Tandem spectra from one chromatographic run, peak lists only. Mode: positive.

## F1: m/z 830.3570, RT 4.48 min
strong (>30%): 180.105 303.176
medium (5-30%): 181.107 304.178 403.105 528.187
weak (<5%): 124.078 301.160 305.180 391.100 404.107 529.194 530.192

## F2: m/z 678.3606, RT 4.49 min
strong (>30%): 430.205 678.359
medium (5-30%): 180.105 303.175 431.209 553.274 554.282
weak (<5%): 166.087 301.158 329.155 341.156 345.153 418.202 420.219 432.211

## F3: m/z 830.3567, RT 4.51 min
strong (>30%): 180.105 303.176
medium (5-30%): 181.108 301.161 304.179 403.103 528.190
weak (<5%): 124.079 391.105 405.100 418.215 529.189

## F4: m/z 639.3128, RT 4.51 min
strong (>30%): 345.150
medium (5-30%): 180.105 213.127 280.122 301.161 303.175 343.174 346.153 470.237 498.228 514.227 623.317 639.312
weak (<5%): 166.090 367.216 471.244 515.230 637.304

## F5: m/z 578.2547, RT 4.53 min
strong (>30%): 126.025 159.120 180.106 209.135 227.146 319.246 337.260 338.263 462.275 575.329 576.336
medium (5-30%): 185.136 199.152 208.068 213.166 329.155 463.278 503.345

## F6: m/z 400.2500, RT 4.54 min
strong (>30%): 86.099 124.078 142.088 166.090 180.106 227.179 255.174
medium (5-30%): 96.081 137.098 181.091 183.119 199.112 237.111 255.123 276.128 277.149 297.133 338.183

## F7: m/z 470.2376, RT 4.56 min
strong (>30%): 345.151 468.314
medium (5-30%): 110.073 156.080 180.105 343.173 344.175 346.154 422.308
weak (<5%): 121.103 124.078 166.089 181.109 227.178 301.161 303.175 327.141 347.160

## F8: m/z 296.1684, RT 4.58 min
strong (>30%): 110.063 124.079 125.086 136.079 164.074 211.128 285.166
medium (5-30%): 81.060 96.083 106.068 180.105 212.134 225.144 269.134 270.142 271.149 283.151 286.170

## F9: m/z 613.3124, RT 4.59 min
strong (>30%): 365.155 613.312
medium (5-30%): 202.088 313.161 321.164 325.160 343.172 366.159 490.242 491.244
weak (<5%): 344.176 367.166 446.253 466.244 467.248 489.234 569.323 591.329

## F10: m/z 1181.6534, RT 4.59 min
strong (>30%): 591.330 592.333
medium (5-30%): 343.173 593.336
weak (<5%): 344.176 466.244 467.251

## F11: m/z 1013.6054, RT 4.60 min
strong (>30%): 591.330 592.333
medium (5-30%): 343.174 467.250 593.336
weak (<5%): 344.177 466.242 468.256 613.313

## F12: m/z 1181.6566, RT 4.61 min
strong (>30%): 591.332 592.335
medium (5-30%): 343.174 593.338
weak (<5%): 344.177 466.245 467.252

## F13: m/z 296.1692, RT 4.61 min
strong (>30%): 110.063 124.079 125.086 164.075 211.128 285.166
medium (5-30%): 96.084 136.079 180.106 212.134 225.144 239.160 265.141 269.135 270.142 271.150 283.151 286.170

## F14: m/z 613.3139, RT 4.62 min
strong (>30%): 365.156 613.314
medium (5-30%): 202.089 313.160 321.166 325.160 343.174 366.160 490.243 491.245 591.331
weak (<5%): 322.169 344.177 367.167 446.252 489.237 506.209 569.324

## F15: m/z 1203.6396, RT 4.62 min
strong (>30%): 613.314 614.318
medium (5-30%): 591.332 592.335 615.320
weak (<5%): 343.173 365.156 490.243 593.339

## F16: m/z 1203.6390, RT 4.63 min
strong (>30%): 591.332 613.314 614.318
medium (5-30%): 592.335 615.320
weak (<5%): 343.174 365.156 490.244 593.338

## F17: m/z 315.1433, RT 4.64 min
strong (>30%): 110.063 124.079 125.086 126.096
medium (5-30%): 105.040 107.052 107.091 109.069 123.084 133.067 134.069 149.064 229.137 255.114 283.120 301.132 303.086 309.100

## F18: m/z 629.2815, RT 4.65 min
strong (>30%): 343.173 381.124 399.133 506.209 591.331 629.282
medium (5-30%): 133.089 180.107 301.161 344.176 382.129 400.137 467.249 507.216 524.221 553.332 592.338 626.362

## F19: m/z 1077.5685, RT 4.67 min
strong (>30%): 591.331 592.334
medium (5-30%): 343.173 593.336
weak (<5%): 344.175 466.247 467.252 613.310

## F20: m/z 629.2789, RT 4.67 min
strong (>30%): 180.107 343.174 381.124 399.132 506.211 591.328 629.279
medium (5-30%): 301.164 303.178 344.175 365.162 400.135 401.147 507.208 553.331 626.359 626.860 627.367

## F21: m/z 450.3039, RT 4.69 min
strong (>30%): 110.074 156.079 404.297 450.304
medium (5-30%): 95.063 124.078 180.105 405.300 406.309
weak (<5%): 83.063 112.089 147.119 166.090 209.084 225.075 301.156 343.174 386.286

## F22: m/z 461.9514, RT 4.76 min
strong (>30%): 180.103 299.142
medium (5-30%): 89.062 123.044 124.078 133.088 166.089 238.108 255.121 273.126 301.158 334.195 337.139 338.125 343.166 344.174 406.213 460.263

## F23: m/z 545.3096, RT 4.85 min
strong (>30%): 297.158 421.235
medium (5-30%): 180.101 271.143 298.165 406.210 407.214 419.219 420.226 422.238 542.629 542.963 543.298 545.311
weak (<5%): 272.148 405.206 418.211 423.242

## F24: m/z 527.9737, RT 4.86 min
strong (>30%): 89.059 124.077 133.085 166.086 177.114 180.102 206.081 209.077 267.119 301.155 329.152 402.179 403.179
medium (5-30%): 142.938 162.090 445.220 525.290 526.260

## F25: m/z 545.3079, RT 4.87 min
strong (>30%): 297.158 421.233
medium (5-30%): 89.060 133.085 271.142 298.164 406.210 419.217 420.224 422.237 423.240 545.308
weak (<5%): 177.111 180.101 272.146 299.168 405.199 407.215

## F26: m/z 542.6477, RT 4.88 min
strong (>30%): 297.158 421.233
medium (5-30%): 133.085 271.142 298.165 406.209 419.218 420.224 422.237
weak (<5%): 89.060 124.077 166.085 177.111 180.101 206.080 272.145 301.153 407.215

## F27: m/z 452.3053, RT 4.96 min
strong (>30%): 110.070 156.075 406.301 452.305
medium (5-30%): 180.100 355.257 407.302 408.311
weak (<5%): 112.085 113.095 119.084 133.099 157.077 159.115 166.084 211.145 213.161 247.166

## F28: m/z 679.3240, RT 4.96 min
strong (>30%): 192.099 301.151 343.160
medium (5-30%): 166.085 193.104 204.099 264.082 266.098 302.153 317.181 327.164 367.161 389.166 429.159 492.243 493.245 554.243 591.310

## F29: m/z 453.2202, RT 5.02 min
strong (>30%): 133.098 355.256
medium (5-30%): 105.068 107.083 110.069 119.083 135.114 145.098 147.114 156.074 159.113 161.129 173.128 180.098 199.144 213.159 356.259 406.297

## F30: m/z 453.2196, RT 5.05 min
strong (>30%): 133.098 180.098 355.255
medium (5-30%): 105.067 109.098 110.070 124.073 145.098 147.114 157.098 159.113 161.130 166.082 187.143 199.142 213.159 356.257 413.257

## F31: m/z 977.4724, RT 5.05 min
strong (>30%): 355.256 373.265
medium (5-30%): 247.164 337.245 356.259 374.268 391.276
weak (<5%): 319.235 357.261 392.279

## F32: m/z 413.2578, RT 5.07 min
strong (>30%): 413.258
medium (5-30%): 124.073 142.084 154.083 159.113 166.085 180.098 223.090 290.097 343.157
weak (<5%): 94.063 123.040 125.083 126.087 136.077 139.071 254.092 301.147

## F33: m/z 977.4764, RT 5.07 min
strong (>30%): 355.256 373.267
medium (5-30%): 247.166 356.260 374.268 391.278
weak (<5%): 180.100 303.164 319.235 337.244 357.262 392.280 413.259 591.308

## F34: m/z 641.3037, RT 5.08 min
strong (>30%): 180.099 208.093 303.164 308.106 398.200
medium (5-30%): 124.074 181.102 206.077 280.113 293.143 301.148 393.157 399.202 456.204 496.195 514.204 516.222 639.279

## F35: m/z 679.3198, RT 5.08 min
strong (>30%): 192.098 301.149 343.159
medium (5-30%): 166.084 193.102 204.098 220.092 264.082 266.096 317.180 344.162 357.175 367.158 389.162 429.158 430.163 492.239 554.239

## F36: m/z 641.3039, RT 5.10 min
strong (>30%): 180.098 206.077 303.164 308.108 398.199
medium (5-30%): 124.073 208.093 280.113 293.145 301.149 309.111 393.156 399.205 429.159 456.204 498.209 516.223 517.209

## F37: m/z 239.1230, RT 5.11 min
strong (>30%): 105.032
medium (5-30%): 106.036 121.097 123.077 163.071
weak (<5%): 77.038 95.047 95.084 105.069 109.099 119.084 123.040 129.072 135.077 137.089 139.006 179.105 182.185

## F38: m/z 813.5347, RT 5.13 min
strong (>30%): 353.240 371.252 389.261 407.271
medium (5-30%): 243.133 245.149 307.237 325.246 326.250 335.232 354.244 355.256 372.256 390.265 408.275 589.286
weak (<5%): 373.265 391.270

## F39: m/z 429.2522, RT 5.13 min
strong (>30%): 429.253
medium (5-30%): 124.075 166.081 180.098 301.150 302.133 355.255
weak (<5%): 123.039 138.091 139.082 161.129 261.107 273.095 303.137 303.161 353.240 356.260 427.229

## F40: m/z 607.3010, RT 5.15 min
strong (>30%): 180.099 303.165
medium (5-30%): 124.074 166.083 181.102 287.134 289.149 299.135 301.150 304.168 305.144 480.206 481.209 587.277
weak (<5%): 462.195 468.208 482.219 484.236

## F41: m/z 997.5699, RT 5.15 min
strong (>30%): 589.292 590.294
medium (5-30%): 464.210 465.217 466.222 591.300

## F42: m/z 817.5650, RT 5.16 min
strong (>30%): 355.257 373.268
medium (5-30%): 245.150 337.247 353.242 356.261 371.250 374.271 389.261 391.277 407.272
weak (<5%): 135.115 309.253 319.236 325.247 357.266 375.274 392.279

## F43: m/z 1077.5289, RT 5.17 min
strong (>30%): 589.293 590.296
medium (5-30%): 464.212 465.219 591.303 611.272
weak (<5%): 166.084 291.165 303.166 466.223 592.307 607.302

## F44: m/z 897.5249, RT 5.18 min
strong (>30%): 355.258 373.268
medium (5-30%): 337.249 353.242 356.261 371.252 374.272 389.262 391.277 395.248 407.276 895.445
weak (<5%): 245.151 357.269 390.264 408.274 589.290 591.303

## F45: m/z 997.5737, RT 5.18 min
strong (>30%): 589.292 590.297
medium (5-30%): 355.260 413.261 431.270 464.208 465.219 466.224 591.302 899.452
weak (<5%): 291.165 303.163 356.260 373.272 414.264 467.223 468.203 592.304

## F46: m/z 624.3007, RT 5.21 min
strong (>30%): 622.018
medium (5-30%): 299.134 301.150 414.173 464.211 466.190 468.206 469.210 482.220 498.216 499.222 500.229 539.997 587.277 588.278 605.288 606.291 624.300

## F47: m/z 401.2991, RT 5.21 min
strong (>30%): 145.099 162.110 166.084 180.100
medium (5-30%): 109.099 119.085 121.100 123.040 124.073 135.115 147.115 159.114 213.159 241.190 255.117 278.175 301.151 387.209

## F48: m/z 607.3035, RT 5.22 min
strong (>30%): 166.084
medium (5-30%): 148.074 167.087 180.099 273.156 287.136 291.166 299.135 303.166 305.146 357.140 452.211 480.206 482.222 587.278
weak (<5%): 292.170 462.196 481.210

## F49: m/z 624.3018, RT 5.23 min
strong (>30%): 301.151 468.206 622.020
medium (5-30%): 299.134 414.173 464.212 466.191 469.210 482.222 498.215 499.223 500.231 539.998 587.278 588.280 605.288 606.290 624.302

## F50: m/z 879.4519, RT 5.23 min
strong (>30%): 631.304 879.452
medium (5-30%): 464.210 587.279 589.294 632.308 633.310
weak (<5%): 303.165 463.204 465.218 466.218 508.239 588.280 590.303 629.290 754.371 755.376 877.435

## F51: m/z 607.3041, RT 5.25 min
strong (>30%): 148.074 166.084
medium (5-30%): 167.087 180.100 273.157 291.166 357.140 482.223
weak (<5%): 149.078 274.160 287.136 292.170 299.135 303.166 305.146 480.206

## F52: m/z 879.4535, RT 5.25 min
strong (>30%): 631.305 879.454
medium (5-30%): 463.206 464.211 465.220 587.278 588.281 589.295 590.297 632.308 633.312 754.371 755.376
weak (<5%): 303.165 466.222 507.228 508.236 577.292

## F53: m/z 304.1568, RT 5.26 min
strong (>30%): 148.074 166.084 243.146
medium (5-30%): 106.064 120.079 124.074 125.081 149.078 180.099 215.114 226.121 228.123 229.130 230.137 231.146 244.149
weak (<5%): 138.090 214.109

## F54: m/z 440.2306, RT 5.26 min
strong (>30%): 124.074 316.150
medium (5-30%): 125.081 166.084 168.099 180.100 287.112 301.151 317.153 343.160 404.193
weak (<5%): 108.079 110.059 123.039 138.090 145.101 251.175 299.135

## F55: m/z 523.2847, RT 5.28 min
strong (>30%): 398.203
medium (5-30%): 274.128 275.134 399.207
weak (<5%): 166.084 180.100 257.123 273.122 354.212 400.208 485.368 503.375 521.386 523.285

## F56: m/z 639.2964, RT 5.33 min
strong (>30%): 223.106 301.152 429.162 431.177 516.229 639.295
medium (5-30%): 166.085 180.101 206.079 209.126 302.155 303.165 328.138 329.147 413.166 430.165 432.180 517.231

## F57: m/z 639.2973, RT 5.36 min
strong (>30%): 301.153 429.162 431.177 516.229
medium (5-30%): 180.100 223.105 289.151 302.156 303.132 328.141 329.147 371.158 401.169 413.168 430.163 432.181 517.235 639.296

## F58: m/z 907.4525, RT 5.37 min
strong (>30%): 659.304 907.452
medium (5-30%): 305.146 631.307 632.310 660.308 783.377
weak (<5%): 301.154 303.167 343.165 466.227 633.317 661.306 764.350 766.376 784.394 786.370 905.440

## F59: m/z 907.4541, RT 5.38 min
strong (>30%): 659.304 660.307 907.453
medium (5-30%): 631.309 632.312 661.310 783.379
weak (<5%): 197.077 209.075 301.153 303.175 305.148 343.161 507.234 591.313 766.378 784.388 905.421

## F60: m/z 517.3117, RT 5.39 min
strong (>30%): 142.937 162.112 517.314
medium (5-30%): 123.041 159.116 166.085 173.131 187.147 197.076 205.157 215.142 219.137 229.122 233.152 247.132 313.155 454.300 481.293

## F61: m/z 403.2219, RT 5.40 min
strong (>30%): 162.111 180.100 322.127
medium (5-30%): 109.102 119.085 123.080 124.076 145.099 166.085 178.080 199.148 211.151 213.164 220.095 262.106 325.250 353.243 381.197

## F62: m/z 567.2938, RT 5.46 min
strong (>30%): 487.338 488.341
medium (5-30%): 317.209 489.345 567.294
weak (<5%): 133.100 173.131 175.147 187.147 189.162 217.157 235.167 405.312 423.323 441.332

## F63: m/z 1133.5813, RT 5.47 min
strong (>30%): 487.338 488.342 567.294
medium (5-30%): 489.345 568.297 569.296 973.667
weak (<5%): 974.672

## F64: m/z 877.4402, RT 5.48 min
strong (>30%): 629.293 877.442
medium (5-30%): 487.336 567.297 630.295 631.306 632.309 752.364 753.365 754.371 755.375
weak (<5%): 488.341 507.233 508.239 586.277 587.288 680.344 756.400

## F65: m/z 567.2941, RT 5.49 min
strong (>30%): 487.338 488.341
medium (5-30%): 317.209 489.345 567.293
weak (<5%): 133.100 173.131 175.147 187.147 189.163 217.157 233.153 235.168 318.212 405.312 423.322 441.333

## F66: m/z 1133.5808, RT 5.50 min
strong (>30%): 487.338 488.343 567.294
medium (5-30%): 489.345 568.297 569.297 973.671
weak (<5%): 974.678

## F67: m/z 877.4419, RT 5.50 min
strong (>30%): 629.292 630.294 877.442
medium (5-30%): 295.143 303.168 442.208 487.336 567.289 587.280 631.308 752.355 753.362 754.368 755.372
weak (<5%): 209.073 291.168 632.309 875.421

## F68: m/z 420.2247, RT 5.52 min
strong (>30%): 166.085 295.142
medium (5-30%): 130.064 180.100 296.145
weak (<5%): 164.069 167.088 235.122 277.133 280.120

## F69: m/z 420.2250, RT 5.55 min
strong (>30%): 295.142
medium (5-30%): 130.064 166.085 180.101 296.146
weak (<5%): 164.070 167.089 235.121 277.132 280.119 297.149

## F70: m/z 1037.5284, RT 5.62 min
strong (>30%): 565.280 566.284 567.293
medium (5-30%): 357.277 485.324 486.327 487.340 488.344 568.298
weak (<5%): 301.154 339.266 358.281 569.296 622.023

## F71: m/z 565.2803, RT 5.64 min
strong (>30%): 487.340 565.279
medium (5-30%): 121.101 173.133 175.147 187.148 189.162 217.157 233.154 235.168 261.146 317.210 411.197 421.307 439.318 485.324 486.327 488.342

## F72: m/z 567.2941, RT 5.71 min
strong (>30%): 487.339 488.342 565.278
medium (5-30%): 149.096 173.130 175.146 187.147 189.163 205.158 215.143 217.158 233.152 235.169 243.134 261.149 317.208 485.322 567.295

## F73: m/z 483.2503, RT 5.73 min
strong (>30%): 162.111
medium (5-30%): 123.041 123.079 151.075 163.115 166.089 180.099 181.083 193.082 209.076 235.129 237.110 267.121 276.123 289.151 295.153 424.176 483.250

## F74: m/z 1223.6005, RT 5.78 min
strong (>30%): 631.277 632.280
medium (5-30%): 303.171 508.211 615.313 633.286 637.291 1223.599
weak (<5%): 313.147 347.129 365.134 506.190 509.235 616.322 617.286 629.264 638.296 659.263

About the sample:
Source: Homo sapiens
Instrument: maXis
Extract: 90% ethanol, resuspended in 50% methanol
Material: feces (swab extract)
Method: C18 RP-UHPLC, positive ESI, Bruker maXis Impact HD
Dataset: feeding study
Keywords: human, fecal, swab wash test
Repository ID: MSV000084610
